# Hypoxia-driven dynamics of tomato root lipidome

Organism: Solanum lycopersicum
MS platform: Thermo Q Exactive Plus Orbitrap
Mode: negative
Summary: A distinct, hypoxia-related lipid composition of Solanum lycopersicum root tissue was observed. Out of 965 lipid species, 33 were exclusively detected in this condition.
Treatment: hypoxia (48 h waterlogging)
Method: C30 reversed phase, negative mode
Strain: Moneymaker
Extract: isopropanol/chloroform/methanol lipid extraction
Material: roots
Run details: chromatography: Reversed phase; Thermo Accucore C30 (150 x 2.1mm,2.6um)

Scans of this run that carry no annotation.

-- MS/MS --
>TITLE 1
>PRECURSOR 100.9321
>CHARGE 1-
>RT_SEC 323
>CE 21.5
| m/z | Rel. Int. |
| ---: | ---: |
| 70.9171 | 1 |
| 83.9295 | 1 |
| 100.9321 | 100 |

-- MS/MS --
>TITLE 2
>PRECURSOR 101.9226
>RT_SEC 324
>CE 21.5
| m/z | Rel. Int. |
| ---: | ---: |
| 99.9243 | 100 |
| 101.9227 | 41 |

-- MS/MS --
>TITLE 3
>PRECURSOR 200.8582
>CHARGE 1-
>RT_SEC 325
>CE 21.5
| m/z | Rel. Int. |
| ---: | ---: |
| 99.9242 | 7 |
| 156.8943 | 1 |
| 200.8585 | 100 |

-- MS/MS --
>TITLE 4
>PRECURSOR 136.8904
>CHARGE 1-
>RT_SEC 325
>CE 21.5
| m/z | Rel. Int. |
| ---: | ---: |
| 68.0700 | 3 |
| 93.0329 | 5 |
| 93.0445 | 5 |
| 136.8905 | 100 |

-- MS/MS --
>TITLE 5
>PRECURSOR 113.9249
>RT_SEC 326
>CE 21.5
| m/z | Rel. Int. |
| ---: | ---: |
| 68.9942 | 20 |
| 69.9975 | 15 |
| 97.9299 | 9 |
| 113.9248 | 100 |

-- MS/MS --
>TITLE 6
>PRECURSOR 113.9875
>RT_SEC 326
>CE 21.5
| m/z | Rel. Int. |
| ---: | ---: |
| 68.9942 | 100 |
| 69.9976 | 81 |
| 71.0538 | 38 |
| 73.0583 | 5 |
| 96.0246 | 6 |
| 97.9299 | 48 |
| 98.0351 | 6 |
| 101.9666 | 6 |
| 113.9877 | 18 |

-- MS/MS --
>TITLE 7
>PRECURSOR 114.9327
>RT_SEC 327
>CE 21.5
| m/z | Rel. Int. |
| ---: | ---: |
| 63.9172 | 2 |
| 68.9941 | 9 |
| 97.9300 | 10 |
| 99.9243 | 82 |
| 114.9327 | 100 |

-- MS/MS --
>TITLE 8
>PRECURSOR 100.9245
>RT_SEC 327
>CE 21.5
| m/z | Rel. Int. |
| ---: | ---: |
| 99.9243 | 40 |
| 100.8979 | 1 |
| 100.9245 | 44 |
| 100.9321 | 100 |
| 100.9626 | 1 |

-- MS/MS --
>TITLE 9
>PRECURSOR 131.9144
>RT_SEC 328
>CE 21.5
| m/z | Rel. Int. |
| ---: | ---: |
| 99.9244 | 14 |
| 100.9322 | 6 |
| 115.9193 | 100 |

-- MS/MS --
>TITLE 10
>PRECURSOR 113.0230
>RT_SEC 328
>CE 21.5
| m/z | Rel. Int. |
| ---: | ---: |
| 68.9942 | 100 |

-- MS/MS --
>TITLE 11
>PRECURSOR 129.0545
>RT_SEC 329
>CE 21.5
| m/z | Rel. Int. |
| ---: | ---: |
| 50.0291 | 66 |
| 55.0313 | 64 |
| 99.9243 | 100 |
| 129.0539 | 91 |

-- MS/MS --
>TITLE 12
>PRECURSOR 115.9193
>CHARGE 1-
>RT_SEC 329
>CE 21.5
| m/z | Rel. Int. |
| ---: | ---: |
| 99.9243 | 11 |
| 115.9193 | 100 |

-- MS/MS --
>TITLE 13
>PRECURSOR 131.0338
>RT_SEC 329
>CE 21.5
| m/z | Rel. Int. |
| ---: | ---: |
| 87.0437 | 21 |
| 93.9710 | 6 |
| 99.9243 | 45 |
| 103.0523 | 6 |
| 113.9248 | 100 |
| 131.0335 | 9 |

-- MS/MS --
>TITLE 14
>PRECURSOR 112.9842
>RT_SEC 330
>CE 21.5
| m/z | Rel. Int. |
| ---: | ---: |
| 68.9942 | 100 |
| 112.9842 | 10 |

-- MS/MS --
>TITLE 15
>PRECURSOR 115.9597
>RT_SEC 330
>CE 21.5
| m/z | Rel. Int. |
| ---: | ---: |
| 71.2320 | 10 |
| 99.9243 | 100 |
| 115.9615 | 7 |

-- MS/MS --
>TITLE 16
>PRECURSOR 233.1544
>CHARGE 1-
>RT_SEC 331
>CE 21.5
| m/z | Rel. Int. |
| ---: | ---: |
| 65.2059 | 2 |
| 70.4216 | 6 |
| 70.4260 | 7 |
| 78.3315 | 2 |
| 93.1996 | 2 |
| 94.6679 | 2 |
| 99.2186 | 1 |
| 112.7405 | 2 |
| 117.4952 | 2 |
| 118.6842 | 2 |
| 128.2490 | 2 |
| 159.6390 | 2 |
| 175.0696 | 2 |
| 233.1544 | 100 |

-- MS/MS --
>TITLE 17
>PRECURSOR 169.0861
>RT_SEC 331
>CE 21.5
| m/z | Rel. Int. |
| ---: | ---: |
| 125.0958 | 100 |
| 144.8734 | 8 |
| 166.8231 | 9 |
| 169.0858 | 34 |

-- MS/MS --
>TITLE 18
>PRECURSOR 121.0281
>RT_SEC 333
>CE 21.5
| m/z | Rel. Int. |
| ---: | ---: |
| 50.0613 | 4 |
| 72.9164 | 4 |
| 121.0281 | 100 |

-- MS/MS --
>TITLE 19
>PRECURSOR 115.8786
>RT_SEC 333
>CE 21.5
| m/z | Rel. Int. |
| ---: | ---: |
| 99.9243 | 100 |
| 115.8808 | 6 |

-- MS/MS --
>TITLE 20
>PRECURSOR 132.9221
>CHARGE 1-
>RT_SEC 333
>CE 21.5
| m/z | Rel. Int. |
| ---: | ---: |
| 100.9321 | 7 |
| 115.9193 | 100 |
| 116.9194 | 5 |
| 132.9221 | 21 |

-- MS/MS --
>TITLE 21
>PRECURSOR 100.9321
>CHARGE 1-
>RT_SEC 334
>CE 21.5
| m/z | Rel. Int. |
| ---: | ---: |
| 99.9243 | 38 |
| 100.9245 | 42 |
| 100.9321 | 100 |
| 100.9648 | 1 |
| 101.0227 | 1 |

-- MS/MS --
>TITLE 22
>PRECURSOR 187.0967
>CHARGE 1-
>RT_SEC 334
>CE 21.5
| m/z | Rel. Int. |
| ---: | ---: |
| 98.9375 | 8 |
| 99.9240 | 7 |
| 103.1106 | 4 |
| 113.9249 | 22 |
| 125.0958 | 49 |
| 142.9274 | 4 |
| 143.8975 | 8 |
| 158.8917 | 9 |
| 187.0967 | 100 |

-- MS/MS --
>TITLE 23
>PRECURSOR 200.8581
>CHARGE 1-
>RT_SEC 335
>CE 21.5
| m/z | Rel. Int. |
| ---: | ---: |
| 99.9241 | 7 |
| 156.8942 | 1 |
| 200.8585 | 100 |

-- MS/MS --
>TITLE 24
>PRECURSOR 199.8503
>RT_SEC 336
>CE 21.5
| m/z | Rel. Int. |
| ---: | ---: |
| 99.9242 | 4 |
| 111.9362 | 1 |
| 171.1522 | 1 |
| 199.8502 | 100 |

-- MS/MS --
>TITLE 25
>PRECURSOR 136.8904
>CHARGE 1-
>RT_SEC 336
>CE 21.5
| m/z | Rel. Int. |
| ---: | ---: |
| 63.9633 | 2 |
| 82.0775 | 3 |
| 93.0333 | 6 |
| 93.0441 | 3 |
| 95.9838 | 2 |
| 106.1470 | 2 |
| 136.8904 | 100 |

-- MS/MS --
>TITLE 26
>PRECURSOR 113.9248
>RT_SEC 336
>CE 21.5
| m/z | Rel. Int. |
| ---: | ---: |
| 68.9942 | 23 |
| 69.9976 | 17 |
| 76.0586 | 1 |
| 94.8696 | 2 |
| 97.9298 | 12 |
| 113.9249 | 100 |

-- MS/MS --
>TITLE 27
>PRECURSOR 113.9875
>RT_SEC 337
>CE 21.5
| m/z | Rel. Int. |
| ---: | ---: |
| 68.9942 | 100 |
| 69.9976 | 81 |
| 97.9299 | 50 |
| 113.9877 | 20 |

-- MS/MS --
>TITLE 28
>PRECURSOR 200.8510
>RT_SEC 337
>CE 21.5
| m/z | Rel. Int. |
| ---: | ---: |
| 99.9242 | 100 |

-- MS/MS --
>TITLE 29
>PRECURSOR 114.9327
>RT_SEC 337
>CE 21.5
| m/z | Rel. Int. |
| ---: | ---: |
| 68.0509 | 2 |
| 68.9943 | 10 |
| 71.0485 | 2 |
| 97.9298 | 8 |
| 99.9242 | 72 |
| 114.9327 | 100 |

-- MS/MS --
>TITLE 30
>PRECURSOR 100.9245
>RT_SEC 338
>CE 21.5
| m/z | Rel. Int. |
| ---: | ---: |
| 69.3629 | 9 |
| 69.3672 | 17 |
| 100.9245 | 100 |
